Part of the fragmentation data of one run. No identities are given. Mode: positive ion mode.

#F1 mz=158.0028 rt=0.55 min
(158.0027, 31)
(130.0170, 22)
(125.0027, 1000)
(106.9923, 868)
(97.0080, 527)
(78.9976, 183)

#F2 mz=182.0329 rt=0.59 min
(163.9378, 28)
(159.0170, 56)
(141.0064, 104)
(136.0010, 526)
(117.9907, 1000)
(99.9802, 83)
(82.9454, 33)
(80.9485, 30)

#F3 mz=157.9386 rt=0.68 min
(130.0080, 30)
(125.0027, 1000)
(120.9812, 35)
(106.9923, 878)
(102.9706, 82)
(97.0081, 489)
(84.9603, 323)
(78.9977, 194)

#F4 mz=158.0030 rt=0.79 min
(158.0028, 33)
(130.0079, 21)
(125.0027, 1000)
(106.9923, 847)
(97.0081, 516)
(84.9602, 26)
(78.9977, 191)

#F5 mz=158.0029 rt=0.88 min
(158.0029, 36)
(130.0081, 20)
(125.0026, 1000)
(106.9923, 846)
(98.0969, 115)
(97.0080, 519)
(78.9976, 188)

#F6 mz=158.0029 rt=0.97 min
(158.0028, 33)
(130.0080, 25)
(125.0027, 1000)
(106.9923, 847)
(98.0969, 40)
(97.0080, 523)
(78.9977, 179)

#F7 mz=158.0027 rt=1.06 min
(158.0027, 30)
(140.1432, 25)
(130.0080, 23)
(125.0027, 1000)
(106.9923, 847)
(98.0969, 43)
(97.0081, 525)
(78.9976, 190)

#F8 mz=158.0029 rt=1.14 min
(158.0029, 27)
(140.1432, 29)
(130.0079, 22)
(125.0027, 1000)
(106.9923, 799)
(98.0970, 25)
(97.0081, 517)
(78.9977, 191)

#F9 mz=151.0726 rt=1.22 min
(151.0729, 1000)
(146.0300, 58)
(128.0194, 662)
(124.0623, 16)
(123.0807, 20)
(118.0352, 55)
(110.0090, 90)
(109.0763, 31)
(109.0651, 14)
(105.0704, 21)
(105.0037, 188)
(100.0248, 347)
(97.0516, 19)
(95.0862, 17)
(89.0603, 20)
(86.9933, 81)
(84.0562, 133)
(82.0144, 78)

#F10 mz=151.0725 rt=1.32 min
(151.0729, 472)
(146.0299, 85)
(128.0194, 1000)
(123.0804, 23)
(123.0142, 29)
(118.0352, 80)
(110.0090, 142)
(109.0763, 32)
(105.0703, 31)
(105.0037, 256)
(100.0248, 545)
(95.0860, 29)
(86.9932, 131)
(84.0562, 65)
(82.0144, 113)

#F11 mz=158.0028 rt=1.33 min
(158.0030, 34)
(140.1434, 22)
(130.0081, 23)
(125.0027, 1000)
(106.9923, 829)
(98.0970, 25)
(97.0081, 538)
(78.9977, 188)

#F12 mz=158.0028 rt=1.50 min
(158.0029, 32)
(125.0027, 1000)
(106.9923, 847)
(98.0968, 23)
(98.0607, 22)
(97.0081, 522)
(78.9976, 179)

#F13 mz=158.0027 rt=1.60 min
(158.0027, 28)
(130.0076, 23)
(125.0027, 1000)
(112.0761, 22)
(111.9686, 27)
(106.9923, 788)
(98.0604, 30)
(97.0080, 507)
(78.9976, 175)

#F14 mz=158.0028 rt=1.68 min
(158.0029, 24)
(140.0704, 26)
(125.0027, 1000)
(112.0760, 25)
(111.9686, 32)
(106.9923, 786)
(98.0968, 24)
(98.0605, 30)
(97.0080, 517)
(78.9977, 193)

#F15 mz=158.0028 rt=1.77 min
(158.0032, 22)
(140.1433, 39)
(140.1071, 21)
(140.0705, 27)
(125.0027, 1000)
(123.1169, 34)
(112.0761, 26)
(111.9688, 29)
(106.9923, 811)
(98.0606, 42)
(97.0080, 507)
(78.9977, 214)

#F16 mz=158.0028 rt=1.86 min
(158.0027, 30)
(140.1434, 26)
(125.0027, 1000)
(112.0759, 25)
(111.9687, 25)
(106.9923, 821)
(98.0970, 22)
(98.0607, 26)
(97.0080, 532)
(78.9977, 187)

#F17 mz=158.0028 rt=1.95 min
(158.0029, 31)
(140.0705, 20)
(125.0027, 1000)
(112.0761, 27)
(111.9688, 24)
(106.9923, 785)
(98.0969, 75)
(98.0604, 27)
(97.0080, 506)
(78.9976, 202)

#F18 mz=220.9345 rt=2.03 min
(203.1178, 104)
(203.1037, 41)
(203.0840, 122)
(203.0446, 24)
(193.0974, 30)
(179.1196, 25)
(179.1065, 35)
(177.0662, 27)
(176.1066, 28)
(175.1112, 102)
(175.0747, 36)
(174.9851, 31)
(165.0551, 39)
(163.0869, 22)
(161.0959, 93)
(161.0712, 26)
(161.0594, 25)
(157.1013, 34)
(148.0754, 21)
(147.1169, 36)
(147.0802, 35)
(146.0600, 22)
(137.0598, 34)
(133.1014, 61)
(133.0657, 24)
(131.0857, 25)
(119.0859, 45)
(111.0446, 29)
(105.0703, 40)
(97.0654, 23)
(97.0284, 22)
(93.0704, 23)
(90.9772, 1000)

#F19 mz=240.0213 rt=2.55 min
(240.0214, 430)
(223.1093, 29)
(222.1486, 62)
(222.1109, 53)
(204.1009, 22)
(194.1174, 39)
(166.0856, 28)
(163.0748, 24)
(154.0856, 20)
(152.0231, 1000)
(134.0891, 21)
(133.0858, 31)
(90.0633, 47)
(89.0603, 61)

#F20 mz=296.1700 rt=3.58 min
(279.1447, 241)
(278.1772, 25)
(278.1416, 41)
(269.1594, 108)
(261.1135, 26)
(251.1497, 93)
(236.1277, 20)
(191.0917, 92)
(177.1122, 111)
(175.0965, 123)
(165.1124, 42)
(163.0962, 62)
(162.1026, 119)
(158.1176, 31)
(147.0652, 108)
(133.0860, 176)
(131.0704, 263)
(116.0707, 49)
(115.0755, 26)
(113.0601, 36)
(103.0757, 52)
(103.0394, 1000)
(101.0602, 33)
(98.0970, 33)
(97.0290, 25)
(89.0602, 424)
(87.0446, 337)

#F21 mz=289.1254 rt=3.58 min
(289.1222, 660)
(271.1396, 24)
(271.1077, 616)
(257.1338, 52)
(239.1246, 99)
(231.1201, 53)
(227.1257, 61)
(225.1093, 179)
(220.9343, 72)
(207.0982, 40)
(195.0990, 868)
(181.0840, 67)
(177.0884, 71)
(176.0916, 23)
(165.0883, 1000)
(163.0726, 710)
(151.0727, 454)
(139.0728, 37)
(116.0708, 26)
(90.9772, 201)

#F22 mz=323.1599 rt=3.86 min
(306.1357, 111)
(305.1815, 67)
(305.1494, 1000)
(305.1032, 91)
(291.1338, 653)
(291.0760, 139)
(288.1223, 90)
(287.1312, 84)
(279.1111, 326)
(278.1405, 117)
(277.1520, 72)
(273.1238, 149)
(264.0877, 73)
(263.1399, 262)
(259.1314, 72)
(259.1068, 98)
(245.1290, 561)
(241.1222, 80)
(217.1343, 114)
(213.1284, 72)
(189.1274, 65)
(189.0910, 82)
(163.0753, 64)
(161.0961, 78)
(159.1176, 73)
(147.0805, 77)
(133.1015, 71)
(124.0762, 108)
(123.0803, 66)
(121.0652, 76)
(111.0445, 64)
(109.0656, 76)
(107.0859, 85)
(99.0445, 71)
(93.0702, 88)
(83.0498, 76)

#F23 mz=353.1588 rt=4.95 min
(353.1567, 1000)
(336.1467, 106)
(335.1495, 167)
(321.1405, 89)
(318.1765, 52)
(318.1404, 71)
(317.1745, 90)
(317.1386, 99)
(289.1445, 78)
(275.1280, 79)
(271.1334, 73)
(257.1183, 54)
(247.1327, 60)
(243.1380, 61)
(229.1226, 70)
(227.1440, 56)
(215.1068, 62)
(203.1071, 77)
(189.0917, 55)
(187.1121, 83)
(169.1011, 58)
(161.0961, 55)
(159.1168, 60)
(157.1015, 82)
(145.1014, 92)
(139.0744, 59)
(135.0807, 74)
(133.1016, 60)
(124.0759, 59)
(119.0858, 69)
(111.0807, 52)
(109.0652, 78)
(107.0858, 67)
(105.0703, 51)
(95.0498, 62)
(83.0497, 63)

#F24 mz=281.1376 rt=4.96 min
(281.1366, 1000)
(264.1233, 55)
(263.1277, 227)
(245.1162, 106)
(236.1286, 47)
(235.1308, 86)
(221.1144, 86)
(219.1376, 57)
(217.1221, 144)
(203.1063, 125)
(199.1117, 49)
(189.1270, 68)
(179.1069, 49)
(177.0908, 51)
(175.1115, 120)
(175.0755, 46)
(171.1173, 61)
(165.0910, 46)
(163.0753, 42)
(161.0964, 92)
(157.1016, 67)
(151.0750, 44)
(149.0961, 55)
(147.1170, 43)
(147.0805, 59)
(145.1014, 51)
(135.0810, 65)
(133.1012, 82)
(123.0807, 57)
(121.1013, 48)
(119.0858, 65)
(105.0703, 50)
(95.0861, 47)
(95.0496, 50)
(93.0702, 42)
(81.0705, 53)

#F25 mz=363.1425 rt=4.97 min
(363.1426, 1000)
(345.1783, 133)
(345.1343, 133)
(331.1638, 42)
(331.1229, 63)
(327.1601, 69)
(327.1245, 52)
(322.1312, 55)
(317.1758, 48)
(317.1385, 53)
(301.1418, 53)
(299.1651, 55)
(299.1306, 54)
(289.1166, 41)
(285.1151, 42)
(281.1523, 56)
(271.1328, 54)
(257.1545, 48)
(253.1225, 54)
(229.1217, 63)
(225.1273, 49)
(207.0994, 57)
(185.1336, 39)
(177.0896, 85)
(171.1162, 46)
(163.0736, 61)
(157.1013, 44)
(151.0745, 61)
(145.1006, 56)
(139.0752, 47)
(133.1013, 40)
(131.0860, 50)
(123.0801, 40)
(119.0861, 42)
(109.0648, 43)
(107.0857, 46)

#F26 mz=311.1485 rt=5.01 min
(311.1463, 1000)
(294.1371, 114)
(293.1754, 126)
(293.1390, 565)
(275.1282, 455)
(265.1440, 272)
(257.1181, 111)
(247.1326, 482)
(237.1118, 652)
(233.1171, 846)
(229.1216, 165)
(219.1372, 168)
(215.1073, 146)
(209.1170, 825)
(205.1214, 202)
(191.1067, 145)
(187.1126, 135)
(177.0920, 155)
(161.0968, 100)
(151.0759, 104)
(149.0959, 132)
(149.0595, 137)
(145.1012, 124)
(139.0753, 358)
(135.0809, 102)
(133.1016, 106)
(127.0754, 430)
(125.0600, 100)
(123.0809, 109)
(121.0650, 146)
(119.0859, 117)
(109.0652, 143)
(99.0445, 112)
(97.0654, 100)
(93.0705, 118)
(81.0705, 138)

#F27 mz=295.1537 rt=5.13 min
(295.1525, 1000)
(278.1404, 77)
(277.1453, 196)
(277.1088, 91)
(259.1330, 122)
(250.1442, 73)
(249.1469, 130)
(249.1132, 97)
(235.1337, 69)
(231.1371, 183)
(231.1019, 66)
(221.1172, 90)
(217.1219, 137)
(217.0863, 72)
(213.1275, 88)
(203.1060, 110)
(199.1122, 79)
(189.1276, 90)
(189.0912, 75)
(175.1115, 118)
(175.0752, 70)
(171.1171, 93)
(161.0963, 102)
(157.1013, 81)
(149.0961, 75)
(147.0805, 68)
(145.1010, 104)
(139.0753, 67)
(137.0601, 66)
(135.0806, 73)
(121.1014, 86)
(119.0859, 74)
(109.0652, 78)
(107.0860, 69)
(105.0704, 74)
(95.0860, 86)

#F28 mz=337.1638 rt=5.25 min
(337.1628, 1000)
(320.1545, 66)
(319.1545, 212)
(319.1166, 76)
(305.1503, 127)
(301.1429, 133)
(291.1600, 64)
(283.1332, 55)
(277.1456, 52)
(277.1078, 50)
(273.1488, 128)
(259.1302, 86)
(255.1376, 72)
(245.1541, 50)
(241.1223, 67)
(231.1376, 61)
(229.1222, 50)
(227.1429, 69)
(217.1226, 51)
(213.1278, 65)
(189.0912, 54)
(187.1118, 65)
(185.0962, 49)
(173.0961, 52)
(171.1169, 83)
(161.0959, 60)
(159.1167, 49)
(159.0810, 49)
(145.1012, 68)
(143.0857, 52)
(135.0804, 49)
(123.0806, 75)
(121.1017, 50)
(119.0858, 69)
(109.0651, 62)
(81.0705, 55)

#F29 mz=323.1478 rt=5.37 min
(323.1471, 1000)
(306.1350, 53)
(305.1775, 71)
(305.1393, 180)
(291.1341, 54)
(287.1650, 77)
(287.1284, 74)
(277.1438, 79)
(263.1284, 62)
(261.1491, 52)
(259.1317, 108)
(245.1166, 87)
(231.1391, 67)
(227.1437, 53)
(227.1065, 53)
(217.1228, 104)
(203.1071, 66)
(199.1118, 71)
(189.1273, 60)
(185.0966, 59)
(177.0911, 60)
(175.1118, 52)
(173.0973, 54)
(171.1172, 80)
(165.0905, 51)
(147.1170, 55)
(147.0806, 57)
(145.1019, 51)
(131.0704, 84)
(123.0807, 53)
(119.0860, 61)
(109.0651, 80)
(107.0859, 67)
(105.0704, 80)
(97.0653, 57)
(95.0860, 61)

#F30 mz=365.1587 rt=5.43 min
(365.1579, 1000)
(348.1476, 68)
(347.1848, 118)
(347.1495, 188)
(333.1399, 106)
(330.1401, 54)
(329.1752, 99)
(329.1379, 89)
(319.1545, 109)
(303.1588, 55)
(301.1444, 75)
(301.1153, 65)
(283.1674, 61)
(283.1327, 77)
(273.1496, 74)
(259.1339, 61)
(255.1386, 68)
(241.1225, 65)
(227.1437, 54)
(213.1275, 83)
(199.1119, 63)
(189.0921, 65)
(185.0964, 56)
(173.0965, 63)
(171.1172, 61)
(163.0757, 62)
(159.0813, 55)
(157.1012, 55)
(149.0964, 76)
(137.0604, 61)
(131.0860, 53)
(123.0809, 81)
(119.0861, 56)
(109.0650, 55)
(105.0705, 86)
(95.0497, 60)

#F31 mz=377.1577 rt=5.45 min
(377.1578, 1000)
(359.1895, 102)
(359.1492, 106)
(345.1808, 38)
(345.1409, 42)
(341.1372, 48)
(336.1498, 36)
(333.1683, 34)
(333.1319, 39)
(331.1550, 57)
(323.1659, 35)
(317.1420, 34)
(315.1559, 44)
(313.1802, 38)
(313.1450, 55)
(299.1646, 36)
(299.1316, 39)
(295.1326, 46)
(285.1502, 34)
(267.1398, 36)
(211.1467, 34)
(211.1119, 33)
(189.0912, 36)
(163.0743, 41)
(159.1170, 46)
(135.0806, 45)
(133.1011, 42)
(121.0650, 51)
(119.0862, 44)
(111.0810, 54)
(109.0652, 40)
(105.0705, 36)
(97.0651, 35)
(95.0860, 37)
(93.0705, 35)
(81.0706, 41)

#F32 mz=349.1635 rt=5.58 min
(349.1630, 1000)
(331.1542, 167)
(331.1176, 63)
(313.1777, 45)
(313.1433, 84)
(308.1514, 41)
(303.1602, 74)
(289.1454, 67)
(285.1491, 102)
(271.1334, 72)
(267.1381, 62)
(257.1535, 60)
(243.1386, 77)
(239.1434, 41)
(229.1228, 52)
(225.1262, 45)
(215.1073, 45)
(213.1278, 47)
(211.1125, 42)
(199.1113, 51)
(183.1169, 54)
(177.0911, 45)
(173.0963, 45)
(171.1168, 43)
(161.0961, 44)
(159.1171, 41)
(157.1014, 71)
(147.0805, 48)
(145.1011, 41)
(135.0806, 64)
(119.0860, 55)
(109.0650, 61)
(107.0861, 49)
(105.0703, 62)
(97.0651, 44)
(81.0706, 47)

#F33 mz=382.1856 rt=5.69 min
(365.1970, 142)
(365.1601, 825)
(347.1857, 349)
(347.1492, 1000)
(347.1116, 142)
(341.1375, 162)
(329.1756, 444)
(329.1390, 513)
(319.1531, 525)
(305.1384, 208)
(301.1804, 212)
(301.1435, 648)
(287.1291, 227)
(285.1482, 152)
(283.1330, 279)
(273.1490, 259)
(269.1181, 137)
(259.1695, 140)
(259.1338, 199)
(257.1541, 184)
(255.1391, 267)
(243.1019, 145)
(241.1225, 228)
(231.1386, 176)
(229.1226, 139)
(227.1068, 153)
(217.1227, 163)
(213.1280, 149)
(173.0962, 204)
(171.1169, 134)
(161.0965, 154)
(149.0961, 138)
(135.0806, 139)
(113.0601, 132)
(109.0652, 130)
(107.0861, 158)

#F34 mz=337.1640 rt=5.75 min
(337.1630, 1000)
(320.1526, 80)
(319.1903, 75)
(319.1541, 229)
(319.1165, 64)
(305.1451, 62)
(301.1815, 61)
(301.1439, 136)
(291.1583, 93)
(277.1426, 93)
(273.1838, 65)
(273.1493, 122)
(259.1335, 86)
(255.1387, 80)
(231.1372, 104)
(217.1226, 65)
(213.1277, 72)
(187.1118, 59)
(185.1329, 79)
(171.1176, 64)
(165.0912, 73)
(161.0962, 82)
(159.1170, 66)
(157.1017, 70)
(151.0759, 58)
(145.1013, 70)
(133.1012, 63)
(121.1016, 58)
(121.0654, 64)
(119.0858, 95)
(109.1017, 58)
(109.0652, 67)
(107.0859, 56)
(105.0703, 73)
(95.0860, 61)
(87.0447, 219)

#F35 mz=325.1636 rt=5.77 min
(325.1630, 1000)
(307.1544, 152)
(293.1405, 78)
(289.1443, 149)
(275.1288, 79)
(271.1334, 61)
(265.1437, 70)
(261.1484, 87)
(247.1326, 139)
(243.1386, 63)
(233.1176, 61)
(229.1229, 93)
(215.1075, 59)
(203.1071, 70)
(187.1124, 76)
(177.0915, 76)
(175.1122, 61)
(173.0964, 62)
(161.0965, 63)
(159.1175, 75)
(153.0913, 68)
(151.0757, 64)
(149.0962, 81)
(139.0744, 54)
(137.0967, 70)
(137.0602, 54)
(135.0809, 68)
(123.0808, 81)
(121.0650, 60)
(111.0810, 56)
(109.0653, 89)
(107.0860, 66)
(99.0447, 60)
(95.0862, 72)
(93.0704, 72)
(81.0705, 57)

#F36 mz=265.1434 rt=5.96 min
(265.1419, 1000)
(247.1326, 907)
(247.0950, 86)
(229.1221, 387)
(219.1377, 262)
(211.1108, 77)
(205.1217, 197)
(205.0833, 117)
(201.1273, 382)
(201.0909, 97)
(191.1061, 84)
(187.1116, 231)
(187.0751, 98)
(183.1165, 103)
(177.1271, 116)
(177.0911, 116)
(173.1328, 165)
(173.0963, 116)
(163.0753, 105)
(161.0966, 102)
(159.1169, 167)
(159.0807, 98)
(149.0960, 108)
(145.1012, 139)
(139.0396, 86)
(135.0806, 98)
(123.0804, 77)
(123.0441, 188)
(121.1016, 86)
(119.0856, 96)
(109.0653, 87)
(107.0859, 207)
(105.0703, 89)
(95.0861, 82)
(93.0701, 77)
(81.0706, 106)

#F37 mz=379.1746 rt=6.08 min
(379.1724, 1000)
(362.1626, 49)
(361.1637, 145)
(347.1530, 42)
(343.1512, 94)
(333.1709, 68)
(317.1734, 50)
(315.1578, 111)
(301.1451, 49)
(283.1327, 41)
(273.1483, 44)
(269.1544, 47)
(259.1337, 47)
(241.1235, 51)
(231.1383, 65)
(229.1218, 42)
(217.1222, 46)
(215.1071, 53)
(209.1174, 46)
(189.1274, 46)
(171.1169, 55)
(169.1010, 49)
(163.0750, 51)
(161.0961, 57)
(159.1168, 47)
(157.1013, 47)
(151.0739, 69)
(149.0960, 42)
(145.1017, 57)
(135.0806, 68)
(133.1013, 76)
(121.0652, 42)
(107.0858, 43)
(105.0704, 62)
(97.0654, 54)
(93.0706, 49)

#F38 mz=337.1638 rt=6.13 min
(337.1621, 1000)
(319.1910, 79)
(319.1539, 240)
(305.1410, 77)
(302.1445, 66)
(301.1434, 163)
(291.1591, 95)
(277.1440, 87)
(273.1850, 69)
(273.1490, 144)
(259.1338, 99)
(255.1379, 87)
(245.1172, 64)
(241.1226, 69)
(231.1381, 101)
(227.1433, 71)
(217.1229, 76)
(213.1268, 117)
(203.1066, 71)
(199.1117, 70)
(187.1118, 67)
(185.1329, 70)
(173.0964, 71)
(161.0962, 77)
(159.0806, 66)
(149.0963, 62)
(147.1168, 61)
(145.1014, 73)
(133.1012, 67)
(131.0857, 71)
(123.0808, 68)
(121.0651, 62)
(119.0862, 80)
(109.0650, 90)
(93.0705, 74)
(81.0706, 69)

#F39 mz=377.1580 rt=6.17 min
(377.1568, 1000)
(359.1869, 124)
(359.1490, 114)
(345.0916, 50)
(341.1752, 78)
(341.1387, 47)
(331.1902, 40)
(331.1540, 60)
(317.1385, 53)
(315.1581, 47)
(313.1802, 48)
(313.1429, 51)
(313.0654, 57)
(299.1653, 49)
(299.1304, 47)
(295.1674, 41)
(285.1495, 52)
(267.1394, 58)
(243.1378, 44)
(211.1124, 49)
(201.1278, 40)
(197.1324, 49)
(187.1120, 50)
(177.0894, 45)
(173.0965, 39)
(163.0745, 39)
(151.0753, 39)
(149.0966, 40)
(147.0804, 40)
(145.1006, 46)
(135.0807, 60)
(133.1018, 44)
(121.0646, 44)
(119.0861, 41)
(109.0653, 50)
(95.0860, 43)

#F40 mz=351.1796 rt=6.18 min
(351.1780, 1000)
(333.1696, 212)
(333.1331, 84)
(319.1183, 64)
(315.1588, 152)
(305.1745, 58)
(291.1222, 64)
(287.1640, 152)
(273.1489, 76)
(269.1544, 99)
(245.1537, 63)
(227.1436, 103)
(191.1062, 60)
(187.1121, 76)
(185.1327, 62)
(175.1122, 66)
(173.1326, 63)
(173.0962, 66)
(171.1167, 77)
(161.0958, 81)
(159.1169, 72)
(157.1012, 78)
(147.1168, 73)
(145.1014, 58)
(137.0964, 63)
(135.0804, 68)
(133.1012, 74)
(123.0803, 59)
(119.0855, 63)
(109.1012, 59)
(109.0651, 69)
(107.0858, 80)
(99.0443, 64)
(95.0859, 83)
(93.0702, 70)
(81.0705, 65)

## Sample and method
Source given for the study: environmental samples
MS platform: Q Exactive
Preparation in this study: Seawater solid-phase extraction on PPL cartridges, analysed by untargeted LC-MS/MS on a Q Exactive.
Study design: Coastal seawater samples from Algoa Bay, South Africa, collected in 2019, were extracted and profiled by untargeted LC-MS/MS to characterise dissolved organic matter. Runs include DOM samples, Green and Salty sample groups, blanks and pooled QCs.
Extract: PPL solid-phase extraction
Material: coastal sea water DOM
Title: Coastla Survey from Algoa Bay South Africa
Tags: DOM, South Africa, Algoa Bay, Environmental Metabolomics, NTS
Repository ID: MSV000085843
